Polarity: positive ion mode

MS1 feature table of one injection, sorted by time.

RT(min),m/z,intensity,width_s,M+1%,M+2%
15.36,124.091,7.1e0,5,-,-
15.37,590.572,3.7e1,4,61,-
15.37,535.504,1.7e1,5,-,-
15.37,102.508,8.1e0,3,-,-
15.38,565.554,2.1e1,6,-,-
15.38,625.643,1.9e1,6,-,-
15.38,156.997,1.6e1,5,-,-
15.38,684.626,1.1e1,3,-,-
15.38,667.706,1.0e1,3,-,-
15.39,245.884,3.5e1,3,-,-
15.39,539.546,2.4e1,5,-,-
15.39,609.612,2.1e1,4,-,-
15.39,101.965,1.2e1,6,-,-
15.40,145.961,4.0e1,25,-,-
15.40,576.550,3.8e1,9,-,-
15.40,607.596,2.1e1,6,-,-
15.40,675.652,1.9e1,8,-,-
15.40,706.690,1.5e1,5,-,-
15.40,656.605,1.5e1,3,-,-
15.40,110.972,1.3e1,5,-,-
15.40,102.511,1.1e1,11,-,-
15.41,572.527,2.3e1,5,-,-
15.41,671.612,1.4e1,4,-,-
15.41,613.557,1.3e1,3,-,-
15.41,700.649,1.2e1,6,-,-
15.41,705.720,8.9e0,4,-,-
15.42,616.572,2.6e1,3,-,-
15.42,692.674,2.1e1,6,-,-
15.42,456.458,1.3e1,6,-,-
15.42,102.010,8.1e0,4,-,-
15.42,195.998,4.1e0,5,-,-
15.42,540.548,3.6e1,4,-,-
15.42,595.602,2.2e1,5,-,-
15.42,587.533,1.2e1,5,-,-
15.42,493.465,1.1e1,5,-,-
15.42,513.524,9.1e0,3,-,-
15.42,178.998,8.1e0,4,-,-
15.43,590.571,3.8e1,5,-,-
15.43,526.536,3.3e1,5,-,-
15.43,105.955,1.1e1,6,-,-
15.43,740.673,6.1e0,5,-,-
15.44,606.600,3.9e1,19,-,-
15.44,674.668,2.0e1,3,-,-
15.44,514.535,1.5e1,6,-,-
15.44,716.199,1.1e1,3,-,-
15.44,170.104,9.1e0,3,-,-
15.44,472.529,6.4e0,6,-,-
15.45,567.566,3.0e1,8,-,-
15.45,650.647,2.8e1,6,-,-
15.45,581.578,2.3e1,5,-,-
15.45,555.565,1.7e1,3,-,-
15.45,438.405,6.1e0,5,-,-
15.46,648.633,3.1e1,8,-,-
15.46,146.984,2.7e1,12,-,-
15.46,632.614,2.6e1,4,-,-
15.46,454.793,8.0e0,6,-,-
15.47,186.987,4.2e1,12,-,-
15.47,608.619,3.8e1,16,-,-
15.47,565.552,2.5e1,3,-,-
15.47,114.019,1.8e1,10,-,-
15.47,635.607,1.8e1,4,-,-
15.47,494.487,1.8e1,3,-,-
15.47,704.697,1.7e1,4,-,-
15.47,647.622,1.6e1,7,-,-
15.47,584.505,1.2e1,4,-,-
15.47,241.893,1.5e1,3,-,-
15.47,645.614,1.5e1,4,-,-
15.47,250.191,8.1e0,4,-,-
15.47,110.965,6.1e0,4,-,-
15.48,596.604,2.9e1,6,-,-
15.48,619.598,1.9e1,6,-,-
15.48,136.027,1.3e1,7,-,-
15.48,516.470,1.0e1,3,-,-
15.48,399.315,9.1e0,4,-,-
15.49,592.577,3.9e1,4,-,-
15.49,137.968,1.3e1,4,-,-
15.49,732.741,9.8e0,7,-,-
15.49,744.737,8.1e0,2,-,-
15.50,496.491,3.4e1,5,-,-
15.50,470.473,1.5e1,6,-,-
15.50,570.604,1.4e1,4,-,-
15.51,568.579,3.2e1,14,-,-
15.51,546.513,2.6e1,4,-,-
15.51,142.996,2.2e1,6,-,-
15.51,483.478,1.1e1,6,-,-
15.52,245.886,3.3e1,3,-,-
15.52,508.491,2.5e1,3,-,-
15.52,532.491,2.4e1,7,-,-
15.52,688.656,2.2e1,6,-,-
15.52,593.577,2.1e1,4,-,-
15.52,544.486,1.5e1,3,-,-
15.52,710.672,7.1e0,7,-,-
15.52,490.438,6.1e0,5,-,-
15.53,646.623,3.4e1,16,-,-
15.53,142.991,2.4e1,3,-,-
15.53,498.499,2.2e1,5,-,-
15.53,523.516,2.1e1,6,-,-
15.53,631.595,1.8e1,4,-,-
15.53,479.439,9.1e0,5,-,-
15.53,111.721,5.1e0,3,-,-
15.53,636.650,3.8e1,4,-,-
15.53,622.623,3.6e1,6,-,-
15.53,522.504,3.3e1,6,-,-
15.53,553.565,2.5e1,7,-,-
15.53,443.323,8.9e0,4,-,-
15.54,927.256,2.1e1,12,-,-
15.54,569.582,1.9e1,6,-,-
15.54,716.192,9.1e0,8,-,-
15.54,113.521,7.1e0,5,-,-
15.54,637.317,7.1e0,3,-,-
15.54,751.523,4.1e0,3,-,-
15.55,610.626,3.6e1,7,-,-
15.55,563.541,2.6e1,16,-,-
15.55,537.516,2.4e1,6,-,-
15.55,480.450,1.5e1,4,-,-
15.55,183.964,1.3e1,5,-,-
15.55,101.969,1.1e1,9,-,-
15.55,246.889,8.6e0,3,-,-
15.56,634.625,3.6e1,21,-,-
15.56,602.571,3.2e1,12,-,-
15.57,588.548,4.2e1,11,-,-
15.57,632.622,3.8e1,6,-,-
15.57,574.534,3.2e1,7,-,-
15.57,688.673,2.6e1,4,-,-
15.57,661.646,2.1e1,4,-,-
15.57,647.633,2.1e1,4,-,-
15.57,468.452,1.1e1,4,-,-
15.58,638.653,3.2e1,8,-,-
15.58,494.464,2.4e1,5,-,-
15.58,567.572,2.4e1,3,-,-
15.58,637.653,2.3e1,5,-,-
15.58,690.694,2.0e1,4,-,-
15.58,507.269,1.2e1,7,-,-
15.58,497.495,1.4e1,4,-,-
15.58,726.702,8.3e0,5,-,-
15.59,183.967,1.2e1,5,-,-
15.59,105.958,9.0e0,4,-,-
15.59,124.971,7.1e0,4,-,-
15.59,100.076,7.0e0,4,-,-
15.60,590.573,4.4e1,6,-,-
15.60,664.656,3.2e1,3,-,-
15.60,539.534,2.7e1,6,-,-
15.60,635.632,2.4e1,7,-,-
15.60,617.577,2.1e1,8,-,-
15.60,486.502,1.6e1,3,-,-
15.60,698.662,1.4e1,4,-,-
15.60,659.611,1.3e1,3,-,-
15.60,215.130,1.2e1,6,-,-
15.60,928.224,1.2e1,5,-,-
15.60,724.665,9.1e0,7,-,-
15.60,744.730,6.1e0,5,-,-
15.61,620.605,4.3e1,16,-,-
15.61,113.017,4.3e1,12,-,-
15.61,145.962,3.2e1,6,-,-
15.61,523.506,2.4e1,4,-,-
15.61,607.613,2.1e1,6,-,-
15.61,729.680,9.1e0,4,-,-
15.62,548.533,4.3e1,8,-,-
15.62,540.544,4.0e1,5,-,-
15.62,624.628,3.8e1,9,-,-
15.62,579.562,3.0e1,8,-,-
15.62,630.600,2.7e1,3,-,-
15.62,586.535,2.7e1,3,-,-
15.62,110.020,2.0e1,12,-,-
15.62,647.612,1.5e1,4,-,-
15.62,613.560,1.3e1,4,-,-
15.62,101.966,1.3e1,4,-,-
15.63,646.637,3.9e1,11,-,-
15.63,525.530,1.9e1,2,-,-
15.63,156.994,7.1e0,6,-,-
15.64,526.536,4.3e1,5,-,-
15.64,554.573,4.3e1,5,-,-
15.64,638.663,3.5e1,7,-,-
15.64,575.538,1.7e1,4,-,-
15.64,157.086,1.1e1,7,-,-
15.64,627.527,8.1e0,6,-,-
15.64,605.583,2.9e1,4,-,-
15.64,609.611,2.5e1,9,-,-
15.64,629.583,1.8e1,4,-,-
15.65,674.663,2.2e1,3,-,-
15.65,600.548,1.8e1,4,-,-
15.65,573.524,1.4e1,5,-,-
15.66,540.552,4.3e1,10,-,-
15.66,618.597,4.2e1,5,-,-
15.66,186.984,2.9e1,10,-,-
15.66,115.966,2.0e1,4,-,-
15.66,671.639,1.5e1,3,-,-
15.66,136.027,9.1e0,4,-,-
15.67,620.613,4.3e1,9,-,-
15.67,604.587,4.3e1,8,-,-
15.67,186.988,2.8e1,8,-,-
15.67,480.451,1.6e1,7,-,-
15.67,556.570,1.5e1,4,-,-
15.67,519.466,1.4e1,7,-,-
15.68,562.533,4.4e1,18,-,-
15.68,622.630,4.3e1,11,58,-
15.68,548.523,3.8e1,13,-,-
15.68,616.578,2.8e1,5,-,-
15.68,690.670,2.5e1,5,-,-
15.68,603.555,2.2e1,4,-,-
15.69,621.605,2.8e1,6,-,-
15.69,632.603,4.1e1,6,-,-
15.69,496.492,3.1e1,7,-,-
15.69,520.493,3.0e1,7,-,-
15.69,470.473,1.5e1,7,-,-
15.69,730.701,1.3e1,5,-,-
15.70,586.526,2.5e1,5,-,-
15.70,615.565,2.2e1,8,-,-
15.70,149.029,1.2e1,3,-,-
15.70,114.018,1.1e1,8,-,-
15.70,391.299,9.1e0,5,-,-
15.71,758.485,4.4e1,3,-,-
15.71,588.559,4.3e1,7,-,-
15.71,574.533,3.6e1,6,-,-
15.71,666.677,2.9e1,5,-,-
15.71,102.128,2.1e1,22,-,-
15.71,535.512,2.0e1,4,-,-
15.71,301.155,1.1e1,4,-,-
15.71,717.212,8.6e0,4,-,-
15.72,560.528,3.3e1,5,-,-
15.72,103.961,2.3e1,20,-,-
15.72,138.981,2.2e1,9,-,-
15.72,713.682,8.1e0,5,-,-
15.72,124.094,7.1e0,7,-,-
15.73,141.985,4.5e1,4,-,-
15.73,542.564,2.2e1,2,-,-
15.73,656.616,1.9e1,4,-,-
15.73,165.991,1.6e1,7,-,-
15.73,468.456,1.4e1,5,-,-
15.73,101.014,1.2e1,5,-,-
15.73,136.023,9.3e0,4,-,-
15.73,113.969,9.1e0,4,-,-
15.74,145.959,3.3e1,9,-,-
15.74,662.649,3.0e1,4,-,-
15.74,563.538,2.6e1,7,-,-
15.74,142.996,2.1e1,8,-,-
15.74,625.647,1.5e1,6,-,-
15.74,509.497,1.5e1,7,-,-
15.75,645.617,2.1e1,10,-,-
15.75,102.091,1.1e1,3,-,-
15.75,493.459,1.0e1,3,-,-
15.75,593.583,3.1e1,6,-,-
15.75,284.918,2.9e1,8,-,-
15.75,609.613,2.8e1,4,-,-
15.75,659.626,2.3e1,3,-,-
15.75,927.258,2.0e1,3,-,-
15.76,579.574,3.3e1,7,-,-
15.76,537.530,2.5e1,7,-,-
15.76,637.639,2.4e1,7,-,-
15.76,670.609,2.2e1,4,-,-
15.76,561.511,1.9e1,15,-,-
15.76,673.632,1.6e1,4,-,-
15.76,302.903,8.1e0,5,-,-
15.77,588.548,3.6e1,6,-,-
15.77,560.518,3.0e1,7,-,-
15.77,508.492,2.8e1,12,-,-
15.77,645.600,2.1e1,4,-,-
15.77,484.497,1.8e1,7,-,-
15.77,217.108,1.2e1,7,-,-
15.77,758.771,6.1e0,5,-,-
15.78,146.984,4.3e1,12,-,-
15.78,635.629,2.6e1,4,-,-
15.78,653.674,2.0e1,5,-,-
15.78,629.577,1.9e1,4,-,-
15.79,650.659,4.1e1,7,-,-
15.79,223.990,3.3e1,6,-,-
15.79,630.591,3.2e1,5,-,-
15.79,384.345,2.3e1,5,-,-
15.79,535.503,2.1e1,4,-,-
15.79,354.207,1.3e1,4,-,-
15.80,339.345,2.7e1,3,-,-
15.80,694.683,2.3e1,5,-,-
15.80,716.205,1.1e1,9,-,-
15.80,632.606,4.1e1,7,-,-
15.80,565.552,3.6e1,14,-,-
15.80,484.485,3.0e1,6,-,-
15.80,619.588,2.6e1,4,-,-
15.80,623.640,2.5e1,3,-,-
15.81,596.601,3.7e1,8,-,-
15.82,616.585,4.0e1,5,-,-
15.82,646.619,3.6e1,6,-,-
15.82,548.514,3.6e1,4,-,-
15.82,496.499,2.3e1,6,-,-
15.82,677.655,1.7e1,4,-,-
15.82,742.710,1.2e1,6,-,-
15.82,137.968,1.1e1,4,-,-
15.83,534.511,3.2e1,9,-,-
15.83,110.022,2.4e1,13,-,-
15.83,537.512,2.4e1,5,-,-
15.83,726.675,1.2e1,4,-,-
15.83,730.726,1.2e1,4,-,-
15.84,624.644,4.4e1,9,-,-
15.84,704.701,2.1e1,6,-,-
15.84,575.540,2.1e1,6,-,-
15.84,138.978,2.1e1,5,-,-
15.84,691.682,1.8e1,4,-,-
15.84,712.681,1.6e1,5,-,-
15.84,653.696,1.4e1,7,-,-
15.84,720.732,1.3e1,4,-,-
15.85,562.529,4.4e1,6,-,-
15.85,647.630,2.8e1,4,-,-
15.85,631.612,2.7e1,4,-,-
15.85,551.528,2.3e1,4,-,-
15.85,496.488,2.1e1,6,-,-
15.85,659.620,1.9e1,6,-,-
15.85,541.557,1.6e1,5,-,-
15.85,101.967,7.1e0,12,-,-
15.86,522.502,3.9e1,8,-,-
15.86,639.657,2.6e1,6,-,-
15.86,539.537,2.5e1,6,-,-
15.86,182.199,2.3e1,10,-,-
15.86,101.011,1.6e1,7,-,-
15.86,124.091,1.2e1,3,-,-
15.86,663.458,5.7e0,4,-,-
15.86,524.522,4.2e1,14,-,-
15.86,619.598,2.7e1,4,-,-
15.86,706.725,1.6e1,4,-,-
15.86,585.519,1.3e1,5,-,-
15.86,703.712,1.2e1,6,-,-
15.87,605.591,3.0e1,4,-,-
15.87,556.569,2.5e1,4,-,-
15.87,715.204,2.1e1,6,-,-
15.87,570.593,2.1e1,7,-,-
15.87,559.504,1.7e1,6,-,-
15.87,105.955,8.1e0,4,-,-
15.88,141.959,2.7e1,6,-,-
15.88,556.586,2.3e1,13,-,-
15.88,583.599,1.9e1,6,-,-
15.88,115.963,1.5e1,6,-,-
15.88,746.725,9.1e0,5,-,-
15.88,491.440,6.1e0,4,-,-
15.89,588.548,3.7e1,3,-,-
15.89,584.605,2.3e1,3,-,-
15.89,673.654,1.7e1,4,-,-
15.89,715.195,1.7e1,10,-,-
15.89,472.488,1.0e1,3,-,-
15.90,525.516,2.5e1,4,-,-
15.90,511.508,1.9e1,4,-,-
15.90,547.506,1.6e1,6,-,-
15.90,514.536,1.5e1,8,-,-
15.90,301.144,1.3e1,3,-,-
15.90,483.468,9.6e0,4,-,-
15.90,224.985,7.1e0,3,-,-
15.91,623.629,2.9e1,5,-,-
15.91,698.678,2.1e1,2,-,-
15.91,699.625,1.8e1,4,-,-
15.91,719.708,1.6e1,5,-,-
15.91,114.019,1.1e1,5,-,-
15.91,650.653,4.1e1,6,-,-
15.91,605.582,3.6e1,4,-,-
15.91,567.568,3.6e1,7,-,-
15.91,581.584,3.0e1,8,-,-
15.91,103.959,2.6e1,21,-,-
15.91,692.685,2.3e1,4,-,-
15.91,735.678,9.4e0,5,-,-
15.91,101.008,9.0e0,6,-,-
15.92,660.638,3.7e1,13,-,-
15.92,522.512,3.5e1,6,-,-
15.92,591.574,3.3e1,3,-,-
15.92,560.512,3.1e1,4,-,-
15.92,572.519,2.2e1,7,-,-
15.92,339.347,1.6e1,4,-,-
15.92,407.344,1.5e1,5,-,-
15.92,217.113,1.2e1,4,-,-
15.92,699.638,1.2e1,6,-,-
15.93,103.963,1.7e1,7,-,-
15.93,542.548,1.7e1,4,-,-
15.94,537.521,2.4e1,4,-,-
15.94,245.884,2.0e1,12,-,-
15.94,675.653,1.9e1,5,-,-
15.94,685.629,1.9e1,5,-,-
15.94,657.600,1.8e1,7,-,-
15.94,113.969,1.3e1,5,-,-
15.94,105.957,1.1e1,5,-,-
15.94,518.464,1.0e1,5,-,-
15.95,141.964,3.5e1,5,-,-
15.95,223.994,2.5e1,6,-,-
15.95,186.984,2.4e1,6,-,-
15.95,182.189,1.8e1,5,-,-
15.95,100.014,1.7e1,10,-,-
15.95,384.352,1.3e1,6,-,-
15.95,504.468,1.3e1,6,-,-
15.96,510.505,3.7e1,5,-,-
15.96,546.498,2.8e1,4,-,-
15.96,563.543,2.7e1,6,-,-
15.97,140.997,3.2e1,11,-,-
15.97,678.692,2.9e1,5,56,-
15.97,551.535,2.8e1,9,-,-
15.97,492.447,1.5e1,13,-,-
15.97,929.244,8.1e0,4,-,-
15.97,555.575,2.8e1,5,-,-
15.97,535.484,1.5e1,5,-,-
15.98,624.633,4.4e1,7,-,-
15.98,659.621,2.4e1,7,-,-
15.98,617.579,2.3e1,5,-,-
15.98,511.511,1.5e1,4,-,-
15.99,101.508,1.3e1,8,-,-
16.00,522.499,3.4e1,4,-,-
16.00,577.554,3.3e1,9,-,-
16.00,484.485,2.0e1,6,-,-
